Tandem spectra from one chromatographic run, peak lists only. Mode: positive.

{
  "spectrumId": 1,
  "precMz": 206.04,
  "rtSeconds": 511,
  "mass_to_charge": [73.0336,130.0621,176.0833],
  "ab": [100,22,78]
}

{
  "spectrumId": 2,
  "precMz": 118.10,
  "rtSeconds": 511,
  "mass_to_charge": [55.9341,58.0650,59.0719,71.9285,72.9374,89.9401],
  "ab": [23,100,30,20,66,21]
}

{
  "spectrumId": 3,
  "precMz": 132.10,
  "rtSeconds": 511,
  "mass_to_charge": [55.9364,56.9318,62.9278,71.9301,72.9336,73.9359,86.0954,89.9453,90.9021,90.9368],
  "ab": [18,7,31,10,100,74,7,32,89,19]
}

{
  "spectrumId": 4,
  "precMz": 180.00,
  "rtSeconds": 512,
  "mass_to_charge": [66.9827,73.0270,97.9647,108.0723,139.0055,139.0139],
  "ab": [12,12,84,44,100,50]
}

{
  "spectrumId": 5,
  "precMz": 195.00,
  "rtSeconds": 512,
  "mass_to_charge": [91.0526,93.0664,119.0158,121.0310,131.0831,136.0471,138.9652,154.0186,165.0659,177.0906],
  "ab": [42,32,55,12,38,13,39,14,100,15]
}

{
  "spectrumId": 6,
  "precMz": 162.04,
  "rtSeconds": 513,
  "mass_to_charge": [58.9437,70.0635,73.0278,116.0707],
  "ab": [4,8,100,40]
}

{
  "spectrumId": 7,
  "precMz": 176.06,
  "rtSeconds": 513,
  "mass_to_charge": [72.9324],
  "ab": [100]
}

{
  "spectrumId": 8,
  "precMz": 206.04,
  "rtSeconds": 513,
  "mass_to_charge": [73.0316],
  "ab": [100]
}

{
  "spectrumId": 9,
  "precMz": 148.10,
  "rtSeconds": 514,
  "mass_to_charge": [130.0292],
  "ab": [100]
}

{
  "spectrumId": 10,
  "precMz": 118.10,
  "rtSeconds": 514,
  "mass_to_charge": [55.9346,56.9451,58.0640,59.0728,59.9272,71.9293,72.9367,76.9257,89.9398,116.0557],
  "ab": [13,4,100,30,3,22,77,7,34,6]
}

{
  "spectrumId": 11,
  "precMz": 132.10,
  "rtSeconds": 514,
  "mass_to_charge": [55.9367,62.9283,71.9284,72.9354,73.9347,77.0390,90.9012,90.9411,113.9607,132.1009],
  "ab": [22,19,62,91,42,19,100,36,23,25]
}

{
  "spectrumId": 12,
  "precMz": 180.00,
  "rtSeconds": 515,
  "mass_to_charge": [97.9704,157.0607,174.0215],
  "ab": [26,100,35]
}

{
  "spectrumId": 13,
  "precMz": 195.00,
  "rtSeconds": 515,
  "mass_to_charge": [77.0369,108.0642,121.0329,136.0521,137.0946,149.1018,149.1380,153.0205,159.1150,163.0723],
  "ab": [27,16,34,72,73,38,19,29,39,100]
}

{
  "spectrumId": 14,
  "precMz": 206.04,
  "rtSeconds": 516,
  "mass_to_charge": [164.8979],
  "ab": [100]
}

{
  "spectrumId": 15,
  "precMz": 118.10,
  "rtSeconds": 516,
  "mass_to_charge": [55.9341,57.8906,58.0651,59.0732,59.9273,71.9283,72.9368,89.9387],
  "ab": [17,2,100,21,6,18,53,17]
}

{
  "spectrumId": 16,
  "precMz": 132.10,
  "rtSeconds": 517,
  "mass_to_charge": [55.9347,62.9293,72.9318,72.9398,73.9379,86.0904,89.9385,90.9027,103.9513,113.9552],
  "ab": [21,35,70,22,41,26,39,100,16,13]
}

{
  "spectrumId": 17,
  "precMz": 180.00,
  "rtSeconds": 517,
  "mass_to_charge": [91.0510,162.0941],
  "ab": [75,100]
}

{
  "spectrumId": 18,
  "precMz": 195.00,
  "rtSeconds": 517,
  "mass_to_charge": [67.0536,77.0364,78.0407,91.0523,93.0706,117.0728,135.1153,149.0990,163.0731,167.0766],
  "ab": [21,23,23,100,50,14,23,48,100,84]
}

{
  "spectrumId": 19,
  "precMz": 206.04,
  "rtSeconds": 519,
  "mass_to_charge": [132.0458,144.8733,165.0351,188.0652],
  "ab": [22,23,12,100]
}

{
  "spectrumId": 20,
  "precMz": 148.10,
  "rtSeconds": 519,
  "mass_to_charge": [65.0383],
  "ab": [100]
}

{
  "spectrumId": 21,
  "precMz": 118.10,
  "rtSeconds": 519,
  "mass_to_charge": [55.9341,58.0646,59.0733,71.9286,72.0832,72.9383,76.9332,89.9385,100.9413],
  "ab": [19,100,31,18,3,42,8,13,2]
}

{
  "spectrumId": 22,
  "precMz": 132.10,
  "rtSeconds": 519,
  "mass_to_charge": [55.9347,62.9278,71.9267,72.9348,73.0270,73.9362,86.0994,89.9427,90.9045,90.9482],
  "ab": [30,67,34,100,17,69,25,13,92,13]
}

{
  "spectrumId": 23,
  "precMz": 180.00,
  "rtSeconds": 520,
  "mass_to_charge": [51.0208,73.0264,79.0529,95.0170,150.0445],
  "ab": [80,48,100,27,69]
}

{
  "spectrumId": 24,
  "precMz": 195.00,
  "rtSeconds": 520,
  "mass_to_charge": [89.0627,95.0466,105.0677,107.0527,137.0968,165.0651],
  "ab": [29,30,16,32,55,100]
}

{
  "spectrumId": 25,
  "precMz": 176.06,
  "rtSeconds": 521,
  "mass_to_charge": [128.0587,176.0602],
  "ab": [85,100]
}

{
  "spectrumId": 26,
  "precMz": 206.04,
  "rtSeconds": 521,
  "mass_to_charge": [73.0301,115.0518,117.0494,132.0499,160.0772],
  "ab": [37,47,47,100,96]
}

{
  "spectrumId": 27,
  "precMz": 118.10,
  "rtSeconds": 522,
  "mass_to_charge": [55.9340,58.0651,59.0736,71.9312,72.9355,89.9361,116.0551],
  "ab": [8,100,23,15,30,10,5]
}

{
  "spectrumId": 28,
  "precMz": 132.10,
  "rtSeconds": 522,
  "mass_to_charge": [62.9286,72.9367,73.9358,89.9405],
  "ab": [100,77,93,26]
}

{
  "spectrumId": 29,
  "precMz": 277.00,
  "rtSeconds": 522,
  "mass_to_charge": [277.0583,277.1305,277.1435],
  "ab": [16,59,100]
}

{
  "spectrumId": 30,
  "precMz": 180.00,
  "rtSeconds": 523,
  "mass_to_charge": [180.0902,180.1025],
  "ab": [50,100]
}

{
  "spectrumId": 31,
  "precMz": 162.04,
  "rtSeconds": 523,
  "mass_to_charge": [56.9409,73.0283,116.0712],
  "ab": [2,100,37]
}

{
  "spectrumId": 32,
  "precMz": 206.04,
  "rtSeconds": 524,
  "mass_to_charge": [160.0751],
  "ab": [100]
}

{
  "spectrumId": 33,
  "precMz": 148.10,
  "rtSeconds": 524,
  "mass_to_charge": [92.0649],
  "ab": [100]
}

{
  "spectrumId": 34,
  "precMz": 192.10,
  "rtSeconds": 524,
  "mass_to_charge": [79.0511],
  "ab": [100]
}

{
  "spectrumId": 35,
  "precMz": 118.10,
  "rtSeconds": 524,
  "mass_to_charge": [55.0537,55.9346,58.0650,59.0717,59.9299,71.9260,71.9307,72.9364,89.9347,89.9435],
  "ab": [5,9,100,20,5,12,7,47,4,8]
}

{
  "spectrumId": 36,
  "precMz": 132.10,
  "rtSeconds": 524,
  "mass_to_charge": [51.0233,55.9322,62.9292,72.9286,72.9369,73.9382],
  "ab": [6,19,26,86,100,86]
}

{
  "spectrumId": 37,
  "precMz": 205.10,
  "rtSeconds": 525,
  "mass_to_charge": [77.0388,91.0614,117.0579,129.0686,131.0842,145.0482,149.0179,159.1163,187.1104],
  "ab": [15,22,6,50,27,21,50,100,72]
}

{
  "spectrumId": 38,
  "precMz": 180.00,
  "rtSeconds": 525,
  "mass_to_charge": [162.0497],
  "ab": [100]
}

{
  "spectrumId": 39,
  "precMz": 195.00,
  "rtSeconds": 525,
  "mass_to_charge": [91.0556,93.0699,121.0297,149.0763,163.0774,177.0888],
  "ab": [81,13,22,17,100,69]
}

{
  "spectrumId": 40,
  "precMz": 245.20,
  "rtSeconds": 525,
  "mass_to_charge": [227.0218],
  "ab": [100]
}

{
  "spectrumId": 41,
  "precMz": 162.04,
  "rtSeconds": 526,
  "mass_to_charge": [57.9342,70.0626,73.0277,116.0694,120.0917,147.0641],
  "ab": [15,15,100,42,4,3]
}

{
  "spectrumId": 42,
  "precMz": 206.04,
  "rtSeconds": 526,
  "mass_to_charge": [73.0300,119.0155,134.0838,144.0744,160.0881,188.1013],
  "ab": [73,27,42,29,46,100]
}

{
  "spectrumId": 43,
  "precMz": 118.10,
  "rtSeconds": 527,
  "mass_to_charge": [55.9339,56.0529,58.0646,59.0719,59.9306,71.9288,72.9369,89.9402],
  "ab": [21,2,100,21,3,26,68,15]
}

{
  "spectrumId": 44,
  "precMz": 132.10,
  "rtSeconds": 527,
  "mass_to_charge": [56.9324,62.9295,71.9288,71.9330,72.9355,73.9374,89.9378,90.9027,103.9588,113.9551],
  "ab": [12,40,13,37,100,72,37,82,21,33]
}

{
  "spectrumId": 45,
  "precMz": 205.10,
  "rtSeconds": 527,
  "mass_to_charge": [91.0082,105.0707,130.9259,131.0834,146.0550,149.0099,149.0246,159.1224,187.1047,205.1030],
  "ab": [30,32,90,12,50,38,51,53,100,15]
}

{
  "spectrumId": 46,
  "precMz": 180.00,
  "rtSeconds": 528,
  "mass_to_charge": [73.0271],
  "ab": [100]
}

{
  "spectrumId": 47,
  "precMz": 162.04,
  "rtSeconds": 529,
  "mass_to_charge": [56.9429,70.0683,73.0292,75.0245,116.0678,134.0661,144.0752],
  "ab": [4,12,100,5,46,8,10]
}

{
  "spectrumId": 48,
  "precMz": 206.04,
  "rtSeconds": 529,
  "mass_to_charge": [132.0411,144.0828,170.1020],
  "ab": [96,100,54]
}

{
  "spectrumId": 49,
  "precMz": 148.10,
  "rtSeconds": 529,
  "mass_to_charge": [65.9439],
  "ab": [100]
}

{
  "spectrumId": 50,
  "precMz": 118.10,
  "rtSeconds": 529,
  "mass_to_charge": [55.9350,56.9426,58.0651,59.0724,71.9293,72.9370,76.9332,89.9386],
  "ab": [19,4,100,21,20,44,4,19]
}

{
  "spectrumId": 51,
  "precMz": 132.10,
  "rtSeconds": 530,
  "mass_to_charge": [62.9300,62.9856,71.9260,72.9302,72.9390,73.9367,86.0948,89.9377,90.9026,90.9383],
  "ab": [52,43,39,97,65,49,78,44,100,44]
}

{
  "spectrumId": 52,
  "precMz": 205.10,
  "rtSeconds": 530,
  "mass_to_charge": [115.0561,129.0623,133.0658,149.0263,161.1004],
  "ab": [32,68,52,100,19]
}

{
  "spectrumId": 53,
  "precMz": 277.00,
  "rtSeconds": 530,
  "mass_to_charge": [74.0356,81.0683,105.0644,127.0608,259.1209],
  "ab": [13,14,64,35,100]
}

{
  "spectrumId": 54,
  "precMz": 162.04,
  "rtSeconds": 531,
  "mass_to_charge": [70.0630,73.0283,79.0523,116.0656,116.0744],
  "ab": [8,100,2,15,27]
}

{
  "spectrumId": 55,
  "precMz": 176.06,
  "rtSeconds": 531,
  "mass_to_charge": [150.0418,176.0571],
  "ab": [100,36]
}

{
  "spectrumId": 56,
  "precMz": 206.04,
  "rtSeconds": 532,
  "mass_to_charge": [73.0283],
  "ab": [100]
}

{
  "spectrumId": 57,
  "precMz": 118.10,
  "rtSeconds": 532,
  "mass_to_charge": [55.9345,56.0488,58.0643,59.0718,71.9300,72.9357,89.9373],
  "ab": [6,3,100,26,7,18,10]
}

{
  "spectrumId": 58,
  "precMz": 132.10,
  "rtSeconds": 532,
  "mass_to_charge": [62.9270,72.9420,77.0397,90.8997],
  "ab": [44,48,12,100]
}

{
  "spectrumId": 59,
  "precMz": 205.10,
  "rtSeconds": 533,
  "mass_to_charge": [77.0392,130.0694,131.0840,149.0200,163.1131,205.0998],
  "ab": [100,43,44,23,73,41]
}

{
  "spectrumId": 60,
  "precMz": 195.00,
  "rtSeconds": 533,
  "mass_to_charge": [91.0593,136.0496,139.0884,152.0690,165.0753,177.0969],
  "ab": [9,22,33,23,48,100]
}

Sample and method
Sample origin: Mus musculus
Instrument: ABI Sciex 5600 TripleTOF
Run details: treatment: none (chow diet); material: serum; genotype: Ahr heterozygous (Ahr+/-); chromatography: Reversed phase; ACQUITY UPLC BEH C18 (100 x 2.1mm,1.7um)
Title: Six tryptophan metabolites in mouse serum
